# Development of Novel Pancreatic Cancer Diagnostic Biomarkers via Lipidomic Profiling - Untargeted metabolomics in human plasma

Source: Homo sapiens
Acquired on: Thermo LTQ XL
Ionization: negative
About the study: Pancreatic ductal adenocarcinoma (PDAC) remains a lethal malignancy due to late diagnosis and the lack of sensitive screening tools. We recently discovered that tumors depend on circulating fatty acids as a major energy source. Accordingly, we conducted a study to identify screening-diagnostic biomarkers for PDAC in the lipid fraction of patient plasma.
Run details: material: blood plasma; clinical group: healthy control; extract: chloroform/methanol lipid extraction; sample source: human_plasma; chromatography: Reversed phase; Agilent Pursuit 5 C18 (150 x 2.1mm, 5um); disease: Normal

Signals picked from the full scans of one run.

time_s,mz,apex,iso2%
283,556.3,1.1e5,-
283,229.2,7.1e4,-
283,311.3,5.2e4,-
284,299.3,2.3e5,-
284,257.2,7.2e4,-
284,325.3,5.9e4,-
284,301.2,2.7e5,-
285,389.2,9.3e4,-
286,271.2,1.5e6,-
286,269.2,6.3e4,-
287,307.2,1.5e5,-
287,465.3,1.2e5,-
287,335.2,1.0e5,-
287,334.3,7.4e4,-
290,436.3,1.0e5,-
291,344.0,9.4e4,-
291,524.3,7.7e4,-
292,297.2,1.3e5,-
293,554.3,6.7e4,-
294,479.4,1.9e5,-
296,659.5,1.4e5,-
296,509.3,1.2e5,-
296,306.2,9.2e4,-
296,363.3,7.5e4,-
296,735.6,5.9e4,-
297,363.2,9.3e5,-
297,327.2,8.8e5,-
297,365.2,2.9e5,-
300,493.4,1.5e5,-
301,303.2,2.0e5,-
301,339.2,8.8e4,-
302,465.3,3.5e6,4
303,351.3,9.9e5,-
303,377.3,9.2e4,-
303,349.3,3.2e6,-
303,391.3,2.9e5,-
304,359.3,3.7e5,-
304,445.3,1.3e5,-
305,279.2,3.4e5,-
306,480.3,3.4e5,-
306,341.3,2.9e5,-
307,568.4,9.9e5,-
307,257.2,5.5e4,-
308,558.3,9.2e4,-
309,229.2,6.3e4,-
309,173.1,9.4e4,-
309,187.1,5.8e4,-
309,201.1,5.7e4,-
313,479.3,1.2e5,-
314,243.2,5.0e4,-
316,299.3,4.5e5,-
316,335.2,9.6e4,-
316,392.3,6.8e4,-
316,405.3,6.2e4,-
317,477.4,1.1e5,-
318,391.3,9.1e4,-
318,377.3,6.8e4,-
319,363.3,3.2e5,-
319,365.3,9.9e4,-
320,327.3,3.3e5,-
320,369.3,2.3e5,-
320,297.2,1.2e5,-
321,355.3,3.6e5,-
321,341.3,3.2e5,-
321,255.2,2.8e5,-
321,313.3,1.7e5,-
321,344.0,1.5e5,-
321,353.3,1.1e5,-
321,339.3,1.0e5,-
321,381.3,9.2e4,-
321,411.3,8.3e4,-
321,447.3,8.0e4,-
321,493.3,1.6e5,-
321,367.3,9.0e4,-
321,507.3,8.9e4,-
321,285.2,8.1e4,-
322,369.3,2.6e5,-
323,325.3,1.9e5,-
325,281.2,8.3e5,-
325,317.2,2.8e5,-
325,425.4,1.9e5,-
325,187.1,8.4e4,-
325,595.5,7.9e4,-
326,113.0,3.9e5,-
326,397.4,1.6e5,-
326,181.0,8.5e4,-
326,319.2,7.4e4,-
327,383.4,1.4e5,-
327,297.2,8.4e4,-
328,334.3,2.8e5,-
328,336.2,9.3e4,-
328,393.3,2.8e5,-
328,395.3,1.0e5,-
329,405.3,8.1e4,-
330,391.3,8.0e4,-
330,257.2,6.7e4,-
330,419.3,6.5e4,-
330,285.2,5.9e4,-
331,187.1,1.0e5,-
331,243.2,7.6e4,-
331,173.1,7.1e4,-
331,229.2,6.7e4,-
333,564.3,2.7e5,-
333,346.2,2.3e5,-
333,103.0,5.2e4,-
335,377.3,3.5e6,-
335,379.3,1.1e6,-
335,387.3,4.8e5,-
335,404.3,2.1e5,-
341,447.4,9.6e4,-
341,419.3,5.7e4,-
341,201.1,4.5e4,-
341,411.4,4.4e4,-
341,139.0,3.6e4,-
342,391.3,6.6e4,-
342,465.3,4.0e4,-
344,215.1,4.4e4,-
345,187.1,7.3e4,-
345,173.1,6.2e4,-
345,648.4,6.1e4,-
345,348.3,5.9e4,-
345,433.3,5.2e4,-
345,257.2,4.8e4,-
345,229.2,4.5e4,-
345,250.1,4.2e4,-
345,165.0,4.0e4,-
345,201.1,4.0e4,-
346,229.2,4.8e4,-
347,173.1,6.4e4,-
349,420.3,6.2e4,-
349,271.2,4.5e4,-
349,527.3,9.0e4,-
356,319.2,9.4e4,-
356,341.3,8.4e4,-
357,355.3,1.7e5,-
357,397.4,1.3e5,-
357,367.3,4.8e4,-
357,283.3,3.4e5,-
357,370.3,2.4e5,-
357,369.3,1.7e5,-
357,383.4,1.5e5,-
357,411.4,1.0e5,-
357,313.3,5.5e4,-
357,425.4,5.3e4,-
358,372.3,5.8e5,-
358,374.3,1.9e5,-
358,381.3,5.7e4,-
358,299.3,5.7e4,-
359,353.3,1.8e5,-
360,257.2,5.1e4,-
362,406.3,7.7e4,-
362,391.3,7.7e4,-
362,139.0,7.1e4,-
365,215.1,5.0e4,-
365,229.1,4.7e4,-
367,405.3,1.2e5,-
368,291.1,3.4e5,-
368,885.5,1.3e5,-
368,419.3,1.0e5,-
368,433.3,8.9e4,-
368,447.4,8.4e4,-
368,243.2,6.4e4,-
368,461.4,5.9e4,-
368,377.3,4.6e4,-
368,187.0,8.6e4,-
372,173.1,4.6e4,-
374,465.3,2.9e4,-
377,461.4,3.1e4,-
387,355.3,5.6e4,-
390,381.3,4.5e4,-
390,417.3,3.1e4,-
391,285.2,3.8e4,-
392,187.1,7.8e4,-
392,201.1,4.5e4,-
392,229.2,4.3e4,-
397,181.0,3.2e4,-
397,103.0,3.1e4,-
399,257.2,4.0e4,-
401,285.2,3.8e4,-
404,327.3,3.7e4,-
405,719.5,1.0e5,-
405,285.2,4.3e4,-
405,313.3,4.0e4,-
405,643.6,6.4e4,-
407,243.2,5.2e4,-
407,271.2,4.2e4,-
407,293.2,2.9e4,-
408,173.1,8.5e4,-
408,229.2,5.5e4,-
408,201.1,5.3e4,-
408,257.2,5.1e4,-
408,369.3,2.9e4,-
412,745.5,1.2e5,-
420,229.2,5.3e4,-
424,257.2,4.8e4,-
424,169.0,2.6e4,-
424,215.2,4.6e4,-
424,341.3,2.6e4,-
428,733.5,3.8e4,-
430,173.1,9.0e4,-
